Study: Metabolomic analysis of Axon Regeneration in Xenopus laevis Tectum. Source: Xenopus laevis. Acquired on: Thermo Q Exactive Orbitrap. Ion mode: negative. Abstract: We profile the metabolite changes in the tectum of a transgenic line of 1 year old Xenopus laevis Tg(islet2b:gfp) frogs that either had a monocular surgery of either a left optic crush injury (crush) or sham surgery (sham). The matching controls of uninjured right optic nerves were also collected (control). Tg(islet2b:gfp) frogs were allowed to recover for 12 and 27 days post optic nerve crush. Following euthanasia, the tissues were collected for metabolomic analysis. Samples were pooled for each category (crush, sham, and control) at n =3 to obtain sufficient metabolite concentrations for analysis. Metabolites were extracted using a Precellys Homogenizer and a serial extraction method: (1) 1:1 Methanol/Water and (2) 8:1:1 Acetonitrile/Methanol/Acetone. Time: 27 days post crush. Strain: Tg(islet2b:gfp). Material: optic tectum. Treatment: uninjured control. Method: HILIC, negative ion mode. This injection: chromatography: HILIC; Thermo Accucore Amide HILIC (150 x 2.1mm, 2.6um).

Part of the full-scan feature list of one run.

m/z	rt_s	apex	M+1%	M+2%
146.938	177	2.7e4	-	-
191.000	177	2.3e4	-	-
206.013	177	2.2e4	-	-
182.896	177	1.6e4	-	-
231.932	177	1.3e4	-	-
222.830	177	1.1e4	-	-
226.801	177	9.2e3	-	-
102.956	177	8.4e3	-	-
258.916	177	7.2e3	-	-
288.088	177	6.9e3	-	-
197.889	177	6.5e3	-	-
204.944	177	5.7e3	-	-
130.956	177	4.6e3	-	-
316.801	177	4.0e3	-	-
181.837	177	3.0e3	-	-
194.924	177	2.6e3	-	-
237.089	177	2.4e3	-	-
288.739	177	2.1e3	-	-
186.001	178	3.9e4	-	-
135.970	178	3.7e4	-	-
172.084	178	3.2e4	-	-
300.097	178	2.9e4	-	-
224.803	178	2.0e4	-	-
298.097	178	1.8e4	10	-
191.855	178	1.7e4	-	-
270.065	178	1.4e4	-	-
284.081	178	1.3e4	-	-
214.880	178	1.3e4	-	-
321.103	178	1.2e4	-	-
224.827	178	1.1e4	-	-
195.806	178	1.1e4	-	-
219.855	178	9.1e3	-	-
185.865	178	8.4e3	-	-
273.827	178	8.3e3	-	-
224.077	178	7.7e3	-	-
207.918	178	6.8e3	-	-
131.035	178	6.5e3	-	-
157.862	178	6.1e3	-	-
209.004	178	6.0e3	-	-
257.047	178	5.6e3	-	-
306.967	178	5.5e3	-	-
126.904	178	5.1e3	-	-
438.244	178	5.0e3	-	-
272.062	178	4.8e3	-	-
104.953	178	4.6e3	-	-
211.806	178	4.3e3	-	-
277.821	178	4.2e3	-	-
486.069	178	4.0e3	-	-
214.833	178	3.8e3	-	-
159.859	178	3.7e3	-	-
296.998	178	3.7e3	-	-
384.161	178	3.6e3	-	-
261.144	178	3.6e3	-	-
210.071	178	3.5e3	-	-
211.058	178	3.3e3	-	-
216.877	178	3.2e3	-	-
94.003	178	3.1e3	-	-
92.927	178	3.1e3	-	-
211.831	178	3.0e3	-	-
150.002	178	2.8e3	-	-
240.855	178	2.8e3	-	-
279.056	178	2.7e3	-	-
512.296	178	2.0e3	-	-
348.011	178	2.0e3	-	-
196.811	179	3.9e4	-	-
180.878	179	6.9e3	-	-
249.942	179	6.8e3	-	-
131.989	179	6.3e3	-	-
222.811	179	5.9e3	-	-
195.804	179	5.8e3	-	-
504.711	179	4.1e3	-	-
87.714	179	3.4e3	-	-
789.427	179	3.2e3	-	-
243.796	179	3.0e3	-	-
118.015	179	3.0e3	-	-
239.794	179	2.9e3	-	-
138.019	179	2.8e3	-	-
169.835	179	2.7e3	-	-
992.672	179	2.5e3	-	-
284.744	179	2.4e3	-	-
198.808	180	5.0e4	-	-
439.685	180	3.0e4	-	-
197.803	180	1.7e4	-	-
437.688	180	9.9e3	-	-
179.841	180	4.0e3	-	-
172.076	180	3.7e3	-	-
428.122	180	2.2e3	-	-
228.799	180	2.1e3	-	-
506.708	181	4.8e3	-	-
352.073	182	5.8e4	18	-
148.952	182	1.6e4	-	-
190.928	183	6.2e4	-	-
189.858	183	4.6e4	-	-
288.088	183	7.0e3	-	-
197.813	184	1.2e4	-	-
138.859	185	5.0e4	-	-
300.097	185	1.5e4	-	-
212.882	185	2.2e3	-	-
144.991	186	3.5e4	-	-
156.056	186	1.5e4	-	-
180.899	188	2.5e4	-	-
197.815	188	4.8e3	-	-
536.065	188	2.9e3	-	-
139.001	189	4.4e4	-	-
189.858	189	4.4e4	-	-
312.732	189	1.0e4	-	-
199.800	189	5.0e3	-	-
635.752	189	2.2e3	-	-
87.719	190	2.7e3	-	-
141.894	191	3.5e3	-	-
280.983	191	2.6e3	-	-
128.959	193	5.4e4	-	-
198.808	193	4.5e4	-	-
336.078	193	4.0e4	-	-
180.899	193	3.6e4	-	-
107.993	193	3.5e4	-	-
248.961	193	3.1e4	-	-
142.896	193	3.0e4	-	-
186.001	193	2.5e4	-	-
105.018	193	2.1e4	-	-
164.004	193	1.9e4	-	-
135.970	193	1.7e4	-	-
129.975	193	1.2e4	-	-
316.948	193	1.1e4	-	-
118.014	193	1.0e4	-	-
196.947	193	1.0e4	-	-
273.827	193	9.5e3	-	-
264.935	193	9.0e3	-	-
436.072	193	6.3e3	-	-
171.831	193	6.2e3	-	-
172.941	193	3.7e3	-	-
145.941	193	3.1e3	-	-
345.983	193	2.5e3	-	-
232.764	193	2.4e3	-	-
508.724	193	2.2e3	-	-
68.994	194	5.3e4	-	-
172.091	194	4.6e4	-	-
144.991	194	3.7e4	-	-
346.187	194	6.9e3	-	-
180.878	194	5.9e3	-	-
131.035	194	4.7e3	-	-
194.855	194	4.5e3	-	-
173.828	194	2.9e3	-	-
144.991	197	4.0e4	-	-
255.822	197	3.9e4	-	-
172.090	197	3.5e4	9	-
215.138	197	2.3e4	-	-
201.122	197	1.8e4	-	-
172.065	197	1.2e4	-	-
172.111	197	1.1e4	-	-
172.057	197	7.7e3	-	-
288.088	197	7.5e3	-	-
195.816	197	7.4e3	-	-
172.097	197	6.1e3	-	-
162.865	197	5.1e3	-	-
419.085	197	5.0e3	-	-
208.059	197	3.6e3	-	-
197.813	198	1.8e4	-	-
197.815	198	5.7e3	-	-
112.989	200	2.2e3	-	-
158.846	201	4.7e4	-	-
107.993	201	4.2e4	-	-
142.896	201	3.3e4	-	-
300.097	201	2.9e4	-	-
102.956	201	1.8e4	-	-
118.014	201	1.7e4	-	-
129.975	201	1.1e4	-	-
107.985	201	8.4e3	-	-
130.956	201	7.9e3	-	-
306.967	201	7.4e3	-	-
199.800	201	6.8e3	-	-
179.841	201	6.3e3	-	-
151.025	201	5.8e3	-	-
245.947	201	5.4e3	-	-
226.824	201	4.9e3	-	-
258.054	201	4.6e3	-	-
124.954	201	4.1e3	-	-
253.827	201	4.1e3	-	-
143.864	201	3.9e3	-	-
140.912	201	3.7e3	-	-
233.112	201	3.3e3	-	-
181.837	201	3.1e3	-	-
150.002	201	2.9e3	-	-
110.933	201	2.8e3	-	-
256.822	201	2.7e3	-	-
211.058	201	2.6e3	-	-
467.716	201	2.4e3	-	-
196.811	202	4.7e4	-	-
139.001	202	4.6e4	-	-
172.084	202	4.3e4	-	-
172.083	202	4.2e4	-	-
260.141	202	2.6e4	-	-
135.970	202	2.4e4	-	-
156.056	202	1.9e4	-	-
164.004	202	1.8e4	-	-
224.803	202	1.7e4	-	-
197.803	202	1.6e4	-	-
195.806	202	1.2e4	-	-
219.091	202	8.6e3	-	-
172.110	202	6.8e3	-	-
